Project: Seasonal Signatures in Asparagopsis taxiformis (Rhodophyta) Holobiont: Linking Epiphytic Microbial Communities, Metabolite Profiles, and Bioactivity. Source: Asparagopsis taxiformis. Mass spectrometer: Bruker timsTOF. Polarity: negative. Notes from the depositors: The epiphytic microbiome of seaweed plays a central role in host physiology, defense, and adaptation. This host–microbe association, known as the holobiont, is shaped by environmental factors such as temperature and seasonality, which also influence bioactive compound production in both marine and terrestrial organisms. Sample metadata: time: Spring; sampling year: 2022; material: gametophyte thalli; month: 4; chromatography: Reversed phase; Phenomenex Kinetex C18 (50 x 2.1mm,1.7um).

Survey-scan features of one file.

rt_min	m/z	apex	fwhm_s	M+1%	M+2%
7.66	469.3325	2.0e3	10	-	-
7.66	443.2016	1.9e3	6	-	-
7.69	321.2426	5.8e3	19	-	-
7.69	363.2207	5.4e3	6	-	-
7.69	459.3477	3.3e3	8	-	-
7.69	417.2101	3.2e3	11	-	-
7.69	487.3423	2.9e3	13	-	-
7.69	493.3000	2.6e3	6	-	-
7.71	257.2127	6.1e3	37	-	-
7.71	554.3465	6.0e3	6	-	-
7.71	431.3028	2.7e3	14	-	-
7.71	366.3017	2.6e3	8	-	-
7.71	435.3102	1.2e3	6	-	-
7.74	409.2266	6.1e3	10	-	-
7.74	434.2221	4.3e3	10	-	-
7.74	463.3069	3.8e3	8	-	-
7.74	575.3441	3.3e3	11	-	-
7.74	380.2799	3.1e3	8	-	-
7.74	267.2333	2.6e3	13	-	-
7.74	367.2853	2.3e3	36	-	-
7.74	381.2057	2.1e3	6	-	-
7.74	465.3586	2.0e3	16	-	-
7.74	437.3273	1.3e3	9	-	-
7.77	599.3442	5.8e3	11	-	-
7.77	507.3148	3.8e3	8	-	-
7.77	515.3227	2.9e3	11	-	-
7.77	281.2123	2.6e3	11	-	-
7.77	645.3981	2.1e3	10	-	-
7.80	469.2844	5.9e3	6	-	-
7.80	402.3015	5.1e3	6	-	-
7.80	477.3081	1.5e3	11	-	-
7.82	495.3799	4.4e3	6	-	-
7.82	417.3009	3.2e3	14	-	-
7.82	407.3160	1.5e3	8	-	-
7.85	344.2807	5.5e3	8	-	-
7.85	345.2838	2.2e3	66	-	-
7.85	353.2702	1.4e3	31	-	-
7.87	429.2860	5.8e3	10	25	-
7.87	391.2494	4.4e3	11	-	-
7.87	296.2309	2.1e3	7	-	-
7.87	381.3015	2.1e3	10	-	-
7.90	339.2186	5.2e3	11	-	-
7.90	463.3427	2.7e3	12	-	-
7.90	236.1057	1.7e3	29	-	-
7.90	369.2655	1.5e3	21	-	-
7.93	698.9293	6.1e3	7	-	-
7.93	328.2946	5.8e3	7	-	-
7.93	690.9407	5.3e3	7	-	-
7.96	203.1808	4.0e3	7	-	-
7.96	431.3154	1.8e3	15	-	-
7.99	479.3746	5.9e3	7	-	-
7.99	601.0292	5.8e3	7	-	-
7.99	309.2056	4.2e3	7	-	-
7.99	457.3325	4.0e3	11	-	-
7.99	383.1750	2.6e3	17	-	-
7.99	373.0458	1.8e3	9	-	-
7.99	535.4054	1.6e3	9	-	-
8.02	661.4176	5.9e3	5	-	-
8.02	253.0930	3.4e3	21	-	-
8.02	549.2820	2.0e3	7	-	-
8.02	144.9648	1.7e3	66	-	-
8.05	525.3264	3.0e3	10	-	-
8.05	665.4264	2.9e3	7	-	-
8.05	649.4315	2.3e3	9	-	-
8.05	469.3324	2.0e3	11	-	-
8.05	398.3274	1.8e3	11	-	-
8.05	447.3140	1.7e3	9	-	-
8.08	479.2839	2.6e3	9	-	-
8.08	435.3123	1.8e3	16	-	-
8.08	489.3227	1.2e3	12	-	-
8.10	406.3090	5.7e3	7	-	-
8.10	461.3639	4.4e3	20	-	-
8.10	443.3027	3.4e3	11	-	-
8.10	407.3148	2.8e3	9	-	-
8.10	335.2231	2.2e3	23	-	-
8.10	429.2478	1.7e3	37	-	-
8.14	527.3416	5.9e3	6	-	-
8.14	475.3432	5.6e3	9	-	-
8.14	445.3327	4.4e3	9	-	-
8.14	265.2175	3.0e3	14	-	-
8.14	405.3007	1.4e3	11	-	-
8.14	887.4839	1.3e3	13	-	-
8.16	369.2092	6.1e3	5	-	-
8.16	563.0555	4.7e3	5	-	-
8.16	565.0524	3.1e3	5	-	-
8.16	561.0572	3.0e3	9	-	-
8.16	114.9343	1.7e3	57	-	-
8.16	803.4422	1.3e3	11	-	-
8.18	312.2558	6.0e3	15	-	-
8.18	300.2550	5.2e3	7	-	-
8.18	473.3395	4.0e3	5	-	-
8.18	254.2491	3.8e3	18	-	-
8.18	382.3335	2.6e3	9	-	-
8.18	553.3149	2.2e3	11	-	-
8.18	563.3449	2.0e3	9	-	-
8.18	409.2957	1.5e3	18	-	-
8.20	313.2754	5.9e3	9	-	-
8.20	487.1843	5.6e3	9	-	-
8.20	453.2045	5.3e3	9	-	-
8.20	451.2071	5.0e3	7	-	-
8.20	403.0043	4.4e3	6	-	-
8.20	395.3172	3.8e3	13	-	-
8.20	511.2283	3.1e3	7	-	-
8.20	541.3749	2.8e3	7	-	-
8.20	513.2261	2.7e3	6	-	-
8.20	443.1420	2.3e3	65	-	-
8.20	497.2126	2.1e3	6	-	-
8.23	437.2580	4.6e3	7	-	-
8.23	367.2859	3.8e3	9	-	-
8.23	165.0411	3.8e3	6	-	-
8.23	491.1793	2.3e3	6	-	-
8.23	815.4595	2.2e3	29	-	-
8.23	339.2910	2.2e3	7	-	-
8.23	396.3210	2.2e3	11	-	-
8.23	273.2344	1.8e3	33	-	-
8.23	366.2416	1.6e3	9	-	-
8.23	218.8307	1.3e3	13	-	-
8.23	236.1055	1.3e3	13	-	-
8.26	666.0604	5.6e3	7	-	-
8.26	630.4416	4.8e3	11	44	-
8.26	321.2439	4.2e3	10	-	-
8.26	349.2749	3.5e3	13	-	-
8.26	877.4817	2.3e3	9	-	-
8.26	817.4682	2.1e3	23	-	-
8.28	140.9865	4.1e3	10	-	-
8.32	583.5130	3.5e3	11	-	-
8.32	283.2644	2.9e3	59	-	-
8.32	364.2867	2.5e3	28	-	-
8.32	411.3119	1.4e3	10	-	-
8.32	172.9109	1.3e3	7	-	-
8.35	342.2656	6.0e3	5	-	-
8.35	435.2759	3.4e3	7	-	-
8.35	523.3107	1.5e3	13	-	-
8.38	363.2908	4.5e3	6	-	-
8.38	493.3542	3.6e3	15	-	-
8.38	337.2388	3.6e3	13	-	-
8.38	457.3190	3.1e3	15	-	-
8.38	343.2678	2.9e3	81	-	-
8.38	585.4163	2.8e3	6	-	-
8.40	481.3002	5.0e3	13	-	-
8.40	403.2878	1.8e3	81	-	-
8.43	400.3075	4.0e3	6	-	-
8.43	436.2828	2.8e3	8	-	-
8.43	429.3366	2.3e3	6	-	-
8.43	591.3536	1.9e3	6	-	-
8.45	544.4223	4.7e3	7	-	-
8.45	369.3012	2.2e3	10	-	-
8.45	309.2058	1.9e3	7	-	-
8.45	469.3322	1.8e3	19	-	-
8.47	547.4220	4.5e3	8	-	-
8.47	676.9250	3.6e3	8	-	-
8.47	473.3287	1.7e3	35	-	-
8.47	871.4929	1.5e3	10	-	-
8.47	391.2891	1.5e3	33	-	-
8.47	505.3407	1.3e3	9	-	-
8.50	672.4879	5.9e3	9	-	-
8.50	419.3160	4.4e3	12	-	-
8.50	198.1630	3.4e3	9	-	-
8.50	689.4475	3.2e3	9	-	-
8.50	337.1946	2.0e3	7	-	-
8.50	339.2910	1.6e3	8	-	-
8.50	513.3441	1.2e3	15	-	-
8.54	525.3429	4.6e3	28	35	-
8.54	609.5281	2.6e3	9	-	-
8.54	631.5134	1.7e3	9	-	-
8.57	411.3465	2.4e3	7	-	-
8.57	155.0022	1.9e3	11	-	-
8.60	691.2871	1.4e3	40	-	-
8.60	389.2738	1.4e3	32	-	-
8.63	489.3618	5.8e3	10	-	-
8.63	361.2744	5.0e3	18	26	-
8.63	686.4302	3.4e3	14	60	-
8.63	607.4215	2.7e3	20	-	-
8.63	446.3376	2.5e3	7	-	-
8.63	497.3487	2.1e3	14	-	-
8.63	654.4326	2.1e3	22	-	-
8.63	441.3208	1.7e3	7	-	-
8.69	285.2440	3.9e3	59	-	-
8.74	683.4376	5.4e3	9	-	-
8.74	871.4898	3.0e3	17	52	-
8.74	411.3118	2.8e3	12	-	-
8.74	597.5286	2.6e3	11	-	-
8.74	367.2860	1.9e3	18	-	-
8.74	214.8353	1.4e3	23	-	-
8.77	351.2032	5.9e3	33	38	-
8.77	467.2324	3.8e3	63	-	-
8.77	647.4136	3.0e3	8	-	-
8.77	365.2185	2.6e3	44	-	-
8.77	441.3589	2.4e3	29	-	-
8.77	640.3033	1.4e3	27	-	-
8.77	797.4494	1.3e3	33	-	-
8.77	381.1956	1.3e3	20	-	-
8.77	144.9646	1.3e3	14	-	-
8.81	341.2700	5.7e3	11	-	-
8.81	487.3642	3.6e3	29	-	-
8.81	555.3906	2.9e3	8	-	-
8.81	534.3825	2.8e3	19	-	-
8.81	700.4465	2.7e3	9	-	-
8.81	472.3495	2.4e3	9	-	-
8.81	535.3631	2.2e3	22	-	-
